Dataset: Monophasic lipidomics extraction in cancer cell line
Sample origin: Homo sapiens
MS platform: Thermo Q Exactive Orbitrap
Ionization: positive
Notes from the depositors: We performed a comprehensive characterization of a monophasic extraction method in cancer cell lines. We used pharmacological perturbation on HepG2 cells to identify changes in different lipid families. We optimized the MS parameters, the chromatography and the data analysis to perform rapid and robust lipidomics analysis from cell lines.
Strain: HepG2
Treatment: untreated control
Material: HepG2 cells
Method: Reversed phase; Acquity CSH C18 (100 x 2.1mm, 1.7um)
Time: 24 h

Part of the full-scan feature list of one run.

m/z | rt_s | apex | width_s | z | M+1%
1166.554 | 33 | 6.5e6 | 6 | - | -
1015.056 | 33 | 6.2e6 | 7 | - | -
1077.998 | 34 | 2.0e7 | 5 | - | -
1055.984 | 34 | 1.9e7 | 6 | 3 | 98
1048.647 | 34 | 1.7e7 | 6 | 3 | 99
1063.322 | 34 | 1.7e7 | 6 | 3 | 109
945.585 | 34 | 1.7e7 | 5 | - | -
1026.634 | 34 | 1.7e7 | 5 | 2 | 62
1019.296 | 34 | 1.6e7 | 6 | 3 | 100
1085.335 | 34 | 1.6e7 | 6 | 3 | 114
933.150 | 34 | 1.5e7 | 5 | - | -
1100.010 | 34 | 1.5e7 | 6 | 3 | 113
901.559 | 34 | 1.5e7 | 6 | - | -
1107.348 | 34 | 1.5e7 | 6 | 3 | 101
964.597 | 34 | 1.4e7 | 6 | - | -
989.612 | 34 | 1.4e7 | 6 | 2 | 79
952.019 | 34 | 1.4e7 | 5 | - | -
926.574 | 34 | 1.3e7 | 6 | - | -
907.706 | 34 | 1.3e7 | 5 | - | -
970.887 | 34 | 1.3e7 | 6 | - | -
1078.665 | 34 | 1.3e7 | 6 | - | -
958.164 | 34 | 1.3e7 | 5 | - | -
932.863 | 34 | 1.3e7 | 6 | - | -
939.296 | 34 | 1.3e7 | 5 | - | -
951.875 | 34 | 1.3e7 | 6 | - | -
914.138 | 34 | 1.3e7 | 6 | - | -
907.992 | 34 | 1.3e7 | 6 | - | -
977.033 | 34 | 1.3e7 | 6 | - | -
888.981 | 34 | 1.3e7 | 5 | - | -
945.442 | 34 | 1.2e7 | 5 | - | -
1122.024 | 34 | 1.2e7 | 6 | 3 | 149
901.701 | 34 | 1.2e7 | 6 | - | -
895.556 | 34 | 1.2e7 | 6 | - | -
882.834 | 34 | 1.2e7 | 4 | - | -
951.732 | 34 | 1.2e7 | 6 | - | -
939.440 | 34 | 1.2e7 | 6 | - | -
933.293 | 34 | 1.2e7 | 6 | - | -
933.006 | 34 | 1.2e7 | 6 | - | -
939.583 | 34 | 1.2e7 | 6 | - | -
958.451 | 34 | 1.1e7 | 6 | - | -
970.743 | 34 | 1.1e7 | 6 | - | -
945.727 | 34 | 1.1e7 | 6 | - | -
882.548 | 34 | 1.1e7 | 4 | - | -
851.530 | 34 | 1.1e7 | 6 | - | -
1136.698 | 34 | 1.1e7 | 6 | 3 | 116
1092.506 | 34 | 1.1e7 | 6 | 3 | 166
976.889 | 34 | 1.1e7 | 5 | - | -
1158.875 | 34 | 1.1e7 | 5 | - | -
1008.624 | 34 | 1.1e7 | 6 | - | -
1099.843 | 34 | 1.0e7 | 5 | 3 | 161
997.283 | 34 | 1.0e7 | 5 | 3 | 107
1002.334 | 34 | 1.0e7 | 7 | - | -
958.022 | 34 | 1.0e7 | 6 | - | -
983.322 | 34 | 1.0e7 | 5 | - | -
1173.554 | 34 | 1.0e7 | 7 | - | -
970.600 | 34 | 1.0e7 | 5 | - | -
807.503 | 34 | 1.0e7 | 7 | - | -
1019.129 | 34 | 1.0e7 | 5 | 3 | 176
1158.712 | 34 | 1.0e7 | 6 | 3 | 113
977.176 | 34 | 1.0e7 | 7 | - | -
995.901 | 34 | 9.9e6 | 6 | - | -
876.258 | 34 | 9.9e6 | 5 | - | -
920.285 | 34 | 9.8e6 | 6 | - | -
945.872 | 34 | 9.8e6 | 6 | - | -
971.030 | 34 | 9.7e6 | 5 | - | -
1085.168 | 34 | 9.7e6 | 5 | 3 | 202
977.319 | 34 | 9.6e6 | 5 | - | -
914.425 | 34 | 9.6e6 | 5 | - | -
989.468 | 34 | 9.5e6 | 5 | - | -
1144.036 | 34 | 9.5e6 | 6 | 3 | 159
1027.635 | 34 | 9.4e6 | 5 | - | -
1033.638 | 34 | 9.4e6 | 6 | 3 | 166
796.496 | 34 | 9.4e6 | 5 | - | -
996.044 | 34 | 9.4e6 | 5 | - | -
983.468 | 34 | 9.2e6 | 6 | - | -
1159.213 | 34 | 9.2e6 | 6 | - | -
882.691 | 34 | 9.1e6 | 6 | - | -
1002.190 | 34 | 9.1e6 | 6 | - | -
1121.857 | 34 | 9.0e6 | 5 | 3 | 160
1008.480 | 34 | 9.0e6 | 6 | - | -
1151.374 | 34 | 9.0e6 | 6 | 3 | 132
964.740 | 34 | 8.8e6 | 6 | - | -
818.635 | 34 | 8.7e6 | 5 | - | -
1166.216 | 34 | 8.7e6 | 7 | 2 | 160
802.126 | 34 | 8.7e6 | 5 | - | -
901.847 | 34 | 8.6e6 | 6 | - | -
807.628 | 34 | 8.6e6 | 6 | - | -
791.119 | 34 | 8.6e6 | 4 | - | -
996.187 | 34 | 8.5e6 | 5 | - | -
932.720 | 34 | 8.5e6 | 4 | - | -
796.747 | 34 | 8.4e6 | 5 | - | -
818.761 | 34 | 8.3e6 | 7 | - | -
1158.312 | 34 | 8.3e6 | 5 | - | -
958.594 | 34 | 8.3e6 | 6 | - | -
946.015 | 34 | 8.2e6 | 6 | - | -
1180.891 | 34 | 8.2e6 | 7 | - | -
824.264 | 34 | 8.2e6 | 5 | - | -
882.405 | 34 | 8.1e6 | 4 | - | -
829.641 | 34 | 8.0e6 | 6 | - | -
868.290 | 34 | 8.0e6 | 5 | - | -
889.267 | 34 | 8.0e6 | 5 | - | -
1026.469 | 34 | 8.0e6 | 5 | 3 | 231
964.884 | 34 | 8.0e6 | 5 | - | -
813.257 | 34 | 7.9e6 | 5 | - | -
1011.791 | 34 | 7.9e6 | 5 | 3 | 203
939.726 | 34 | 7.9e6 | 5 | - | -
1114.521 | 34 | 7.9e6 | 5 | 3 | 248
807.755 | 34 | 7.9e6 | 5 | - | -
1129.194 | 34 | 7.9e6 | 6 | 3 | 180
989.753 | 34 | 7.9e6 | 7 | - | -
785.741 | 34 | 7.8e6 | 5 | - | -
920.857 | 34 | 7.8e6 | 6 | - | -
1166.049 | 34 | 7.8e6 | 7 | 3 | 137
862.787 | 34 | 7.7e6 | 5 | - | -
818.510 | 34 | 7.7e6 | 6 | - | -
796.622 | 34 | 7.7e6 | 5 | - | -
824.389 | 34 | 7.6e6 | 6 | - | -
791.244 | 34 | 7.6e6 | 6 | - | -
1014.913 | 34 | 7.4e6 | 5 | - | -
818.886 | 34 | 7.4e6 | 5 | - | -
829.767 | 34 | 7.3e6 | 5 | - | -
1021.202 | 34 | 7.3e6 | 6 | - | -
846.152 | 34 | 7.3e6 | 5 | - | -
840.648 | 34 | 7.3e6 | 5 | - | -
990.447 | 34 | 7.3e6 | 5 | - | -
840.774 | 34 | 7.3e6 | 5 | - | -
983.750 | 34 | 7.3e6 | 5 | - | -
1014.626 | 34 | 7.2e6 | 5 | - | -
700.328 | 34 | 7.2e6 | 5 | - | -
995.758 | 34 | 7.2e6 | 7 | - | -
862.661 | 34 | 7.0e6 | 5 | - | -
846.277 | 34 | 7.0e6 | 6 | - | -
832.519 | 34 | 7.0e6 | 7 | - | -
813.006 | 34 | 7.0e6 | 5 | 2 | 113
807.879 | 34 | 6.9e6 | 5 | - | -
1021.059 | 34 | 6.9e6 | 7 | - | -
960.928 | 34 | 6.9e6 | 4 | - | -
857.158 | 34 | 6.9e6 | 6 | - | -
920.139 | 34 | 6.8e6 | 6 | - | -
1173.387 | 34 | 6.8e6 | 6 | 3 | 134
851.653 | 34 | 6.7e6 | 6 | - | -
1039.927 | 34 | 6.7e6 | 4 | - | -
1008.337 | 34 | 6.7e6 | 7 | - | -
829.892 | 34 | 6.7e6 | 6 | - | -
1014.770 | 34 | 6.7e6 | 6 | - | -
724.899 | 34 | 6.6e6 | 5 | - | -
641.005 | 34 | 6.6e6 | 5 | - | -
857.283 | 34 | 6.6e6 | 5 | - | -
1173.888 | 34 | 6.5e6 | 6 | - | -
835.396 | 34 | 6.4e6 | 4 | - | -
835.020 | 34 | 6.4e6 | 5 | - | -
739.463 | 34 | 6.4e6 | 5 | - | -
939.010 | 34 | 6.4e6 | 5 | - | -
1002.478 | 34 | 6.3e6 | 6 | - | -
636.500 | 34 | 6.3e6 | 6 | - | -
1180.725 | 34 | 6.3e6 | 7 | 3 | 120
749.358 | 34 | 6.2e6 | 6 | - | -
970.457 | 34 | 6.1e6 | 5 | - | -
1027.491 | 34 | 6.1e6 | 5 | - | -
1021.346 | 34 | 6.1e6 | 6 | - | -
989.897 | 34 | 6.0e6 | 7 | - | -
1070.660 | 35 | 1.9e7 | 6 | 3 | 97
1078.331 | 35 | 1.8e7 | 6 | - | -
1034.138 | 35 | 1.7e7 | 6 | - | -
1114.686 | 35 | 1.6e7 | 6 | 3 | 113
1092.672 | 35 | 1.6e7 | 6 | 3 | 114
1026.968 | 35 | 1.5e7 | 6 | - | -
1011.958 | 35 | 1.4e7 | 5 | 3 | 93
920.571 | 35 | 1.4e7 | 6 | - | -
857.533 | 35 | 1.4e7 | 6 | - | -
1041.309 | 35 | 1.3e7 | 6 | 3 | 122
920.428 | 35 | 1.3e7 | 5 | - | -
926.717 | 35 | 1.3e7 | 6 | - | -
926.860 | 35 | 1.3e7 | 6 | - | -
964.454 | 35 | 1.3e7 | 6 | - | -
907.849 | 35 | 1.2e7 | 6 | - | -
1129.361 | 35 | 1.2e7 | 6 | 3 | 114
1004.621 | 35 | 1.2e7 | 5 | 3 | 100
1034.474 | 35 | 1.2e7 | 5 | - | -
958.307 | 35 | 1.2e7 | 6 | - | -
964.311 | 35 | 1.1e7 | 6 | - | -
1077.831 | 35 | 1.1e7 | 5 | 3 | 167
901.415 | 35 | 1.1e7 | 5 | - | -
636.402 | 35 | 1.1e7 | 5 | - | -
895.270 | 35 | 1.1e7 | 6 | - | -
895.413 | 35 | 1.1e7 | 5 | - | -
889.124 | 35 | 1.1e7 | 5 | - | -
913.995 | 35 | 1.1e7 | 5 | - | -
908.135 | 35 | 1.0e7 | 5 | - | -
939.153 | 35 | 1.0e7 | 6 | - | -
975.437 | 35 | 1.0e7 | 5 | - | -
982.607 | 35 | 1.0e7 | 5 | 3 | 90
989.945 | 35 | 1.0e7 | 5 | 3 | 106
914.281 | 35 | 9.9e6 | 6 | - | -
1070.496 | 35 | 9.8e6 | 6 | 3 | 221
1175.722 | 35 | 9.8e6 | 5 | - | -
1055.817 | 35 | 9.8e6 | 6 | 3 | 201
1048.480 | 35 | 9.7e6 | 6 | 3 | 205
927.004 | 35 | 9.7e6 | 6 | - | -
983.608 | 35 | 9.7e6 | 6 | - | -
